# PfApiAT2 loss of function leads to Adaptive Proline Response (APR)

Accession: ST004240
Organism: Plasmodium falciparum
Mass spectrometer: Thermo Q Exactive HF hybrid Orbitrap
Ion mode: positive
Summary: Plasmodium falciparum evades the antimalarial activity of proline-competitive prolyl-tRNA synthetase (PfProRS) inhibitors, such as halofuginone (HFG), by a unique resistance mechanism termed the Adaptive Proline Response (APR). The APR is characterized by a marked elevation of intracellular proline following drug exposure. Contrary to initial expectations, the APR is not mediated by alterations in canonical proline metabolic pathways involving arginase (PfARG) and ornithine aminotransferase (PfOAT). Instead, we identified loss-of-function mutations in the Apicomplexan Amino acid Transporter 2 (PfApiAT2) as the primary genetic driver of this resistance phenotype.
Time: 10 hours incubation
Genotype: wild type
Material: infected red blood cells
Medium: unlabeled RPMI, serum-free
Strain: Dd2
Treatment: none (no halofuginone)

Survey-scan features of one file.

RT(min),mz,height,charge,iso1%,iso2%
6.60,89.729,5.9e5,-,-,-
6.60,89.951,5.6e5,-,-,-
6.60,764.557,4.6e5,1,54,-
6.60,86.949,4.0e5,-,-,-
6.60,778.571,3.5e5,1,52,-
6.60,87.623,3.3e5,-,-,-
6.60,114.066,2.8e5,-,-,-
6.61,770.602,9.3e5,1,57,-
6.61,772.619,7.9e5,1,51,14
6.61,89.616,5.3e5,-,-,-
6.62,794.567,1.8e6,1,52,-
6.62,182.985,9.5e5,-,-,-
6.62,87.398,2.3e5,-,-,-
6.62,141.958,5.7e5,-,-,-
6.62,792.552,3.1e5,-,-,-
6.63,188.070,2.3e6,1,10,-
6.63,86.951,1.9e6,-,-,-
6.63,87.062,8.7e5,-,-,-
6.63,86.727,5.9e5,-,-,-
6.63,90.289,5.1e5,-,-,-
6.63,87.510,5.0e5,-,-,-
6.63,87.061,3.1e5,-,-,-
6.63,205.097,2.0e6,1,13,-
6.64,768.587,1.5e6,1,50,-
6.64,214.085,3.9e5,-,-,-
6.64,87.509,1.1e6,-,-,-
6.64,86.727,7.3e5,-,-,-
6.64,758.602,6.4e5,1,56,-
6.64,86.838,3.4e5,-,-,-
6.64,742.573,1.8e6,1,51,-
6.64,87.733,1.2e6,-,-,-
6.64,87.286,4.2e5,-,-,-
6.64,86.725,3.1e5,-,-,-
6.65,87.398,3.0e6,-,-,-
6.65,798.597,1.3e6,1,47,-
6.65,87.397,1.2e6,-,-,-
6.65,768.551,5.5e5,1,54,-
6.65,140.143,4.6e5,-,-,-
6.65,778.537,3.6e5,1,63,-
6.66,87.509,6.3e5,-,-,-
6.66,428.373,3.5e6,1,29,5
6.66,87.621,2.0e6,-,-,-
6.67,87.732,8.7e5,-,-,-
6.67,787.677,2.8e5,-,-,-
6.67,87.734,2.1e6,-,-,-
6.67,87.510,2.1e6,-,-,-
6.67,87.175,1.9e6,-,-,-
6.67,87.173,6.8e5,-,-,-
6.67,87.846,5.0e5,-,-,-
6.67,197.152,3.2e5,-,-,-
6.67,196.648,2.7e5,-,-,-
6.68,87.286,7.6e5,-,-,-
6.68,740.557,4.4e5,-,-,-
6.68,766.536,3.2e5,1,49,-
6.68,730.573,1.7e6,1,44,13
6.68,426.357,7.3e5,1,45,-
6.68,84.284,6.4e5,-,-,-
6.69,84.507,2.3e6,-,-,-
6.69,182.985,1.2e6,-,-,-
6.69,141.958,7.9e5,-,-,-
6.69,728.558,3.6e5,1,58,-
6.69,159.969,3.5e5,-,-,-
6.69,717.560,2.9e5,-,-,-
6.70,184.985,2.5e5,-,-,-
6.70,776.605,1.9e6,1,17,-
6.70,86.177,2.6e5,-,-,-
6.71,84.283,1.7e6,-,-,-
6.71,770.567,1.0e6,1,57,-
6.71,84.731,8.6e5,-,-,-
6.71,86.065,6.0e5,-,-,-
6.71,716.557,5.7e5,-,-,-
6.72,773.586,1.9e6,-,-,-
6.72,86.177,2.6e5,-,-,-
6.72,761.658,7.3e5,-,-,-
6.72,190.144,6.9e5,2,13,-
6.72,190.395,3.2e5,-,-,-
6.72,82.951,2.7e5,-,-,-
6.72,168.906,2.5e5,-,-,-
6.73,761.528,7.9e5,-,-,-
6.73,214.085,4.4e5,-,-,-
6.73,84.618,2.1e6,-,-,-
6.73,84.282,7.4e5,-,-,-
6.74,761.514,9.3e5,1,24,-
6.75,84.284,3.0e6,-,-,-
6.75,760.655,1.4e6,-,-,-
6.75,84.396,1.3e6,-,-,-
6.75,760.675,5.0e5,-,-,-
6.75,760.450,2.4e5,-,-,-
6.76,81.393,1.6e6,-,-,-
6.76,81.392,4.4e5,-,-,-
6.77,84.060,5.2e5,-,-,-
6.77,744.553,3.1e6,1,48,-
6.77,184.073,2.3e6,-,-,-
6.77,82.951,8.4e5,-,-,-
6.77,83.062,3.6e5,-,-,-
6.77,81.393,3.0e6,-,-,-
6.77,81.505,1.2e6,-,-,-
6.77,81.840,3.3e5,-,-,-
6.78,81.729,1.7e6,-,-,-
6.78,81.728,6.4e5,-,-,-
6.78,72.081,4.7e5,-,-,-
6.79,81.616,2.1e6,-,-,-
6.79,400.341,1.0e6,1,21,-
6.79,81.840,4.2e5,-,-,-
6.79,81.170,4.1e5,-,-,-
6.79,183.640,3.5e5,-,-,-
6.80,754.534,1.5e6,1,55,-
6.80,78.502,1.3e6,-,-,-
6.80,742.536,1.3e6,-,-,-
6.80,80.060,8.6e5,-,-,-
6.80,723.561,3.6e5,-,-,-
6.80,752.518,3.4e5,-,-,-
6.81,78.503,2.4e6,-,-,-
6.81,722.559,2.0e6,-,-,-
6.81,120.081,1.4e6,-,-,-
6.81,78.502,9.8e5,-,-,-
6.81,78.614,9.8e5,-,-,-
6.81,793.615,8.1e5,1,40,-
6.81,743.540,6.3e5,-,-,-
6.81,798.562,6.0e5,1,45,-
6.81,774.561,5.8e5,1,54,-
6.81,72.081,5.3e5,-,-,-
6.81,791.597,4.4e5,1,52,-
6.81,78.279,4.0e5,-,-,-
6.81,80.172,3.5e5,-,-,-
6.81,78.613,3.5e5,-,-,-
6.81,80.059,3.0e5,-,-,-
6.81,740.518,2.9e5,1,56,-
6.81,214.081,2.5e5,-,-,-
6.81,790.589,2.4e5,-,-,-
6.81,726.503,4.6e5,1,58,-
6.81,702.505,3.3e5,1,36,-
6.81,796.545,2.5e5,1,60,-
6.82,128.131,2.3e6,-,-,-
6.82,104.107,2.2e6,-,-,-
6.82,182.985,1.1e6,-,-,-
6.82,141.958,9.8e5,-,-,-
6.82,164.092,8.6e5,-,-,-
6.82,124.087,2.1e6,-,-,-
6.82,147.076,2.0e6,-,-,-
6.82,184.985,3.2e5,-,-,-
6.82,690.505,2.9e5,-,-,-
6.82,184.169,2.7e5,-,-,-
6.83,371.326,7.7e5,1,27,-
6.83,692.521,2.8e6,1,40,9
6.83,765.583,8.0e5,1,55,-
6.83,393.308,2.7e5,-,-,-
6.84,72.081,6.6e5,-,-,-
6.84,124.087,2.8e6,1,8,-
6.84,260.106,8.8e5,1,12,-
6.84,779.597,5.4e5,-,-,-
6.84,714.503,2.4e5,1,46,-
6.85,129.134,6.2e5,-,-,-
6.85,777.581,4.7e5,-,-,-
6.85,102.091,2.3e5,-,-,-
6.85,130.159,3.4e6,1,10,-
6.85,102.128,1.4e6,-,-,-
6.85,182.985,1.2e6,1,6,55
6.85,118.086,8.0e5,-,-,-
6.85,130.050,5.2e5,-,-,-
6.85,143.959,3.9e5,-,-,-
6.85,223.988,3.6e5,-,-,-
6.85,204.123,3.5e5,-,-,-
6.85,186.981,2.8e5,-,-,-
6.85,386.326,2.5e5,1,22,-
6.85,163.053,2.4e5,-,-,-
6.85,114.066,2.4e5,-,-,-
6.85,101.071,1.9e6,-,-,-
6.85,141.958,1.2e6,-,-,-
6.85,159.969,4.8e5,-,-,-
6.86,776.577,9.3e5,-,-,-
6.86,778.593,9.2e5,-,-,-
6.86,700.487,4.8e5,1,35,-
6.86,676.489,2.4e5,1,36,-
6.86,173.130,3.2e6,-,-,-
6.86,127.125,2.0e6,1,11,2
6.86,218.100,1.2e6,1,11,-
6.86,301.284,4.5e5,1,16,-
6.86,157.110,3.9e5,-,-,-
6.86,109.092,2.3e5,-,-,-
6.87,210.050,3.8e5,-,-,-
6.87,196.118,3.2e5,-,-,-
6.88,83.060,5.0e5,-,-,-
6.88,101.071,2.0e6,-,-,-
6.89,564.358,2.5e5,1,30,-
6.89,104.107,1.1e6,-,-,-
6.89,288.289,3.7e5,-,-,-
6.89,336.316,2.4e5,-,-,-
6.89,70.065,2.4e5,-,-,-
6.90,101.071,2.6e6,1,5,-
6.90,214.100,2.4e5,-,-,-
6.90,147.076,3.2e6,-,-,-
6.90,83.060,7.4e5,-,-,-
6.90,72.081,7.0e5,1,7,5
6.90,118.065,6.9e5,-,-,-
6.90,174.149,4.8e5,1,18,-
6.90,201.123,4.6e5,-,-,-
6.90,137.046,2.5e5,-,-,-
6.90,460.269,2.4e5,-,-,-
6.92,101.071,2.3e6,-,-,-
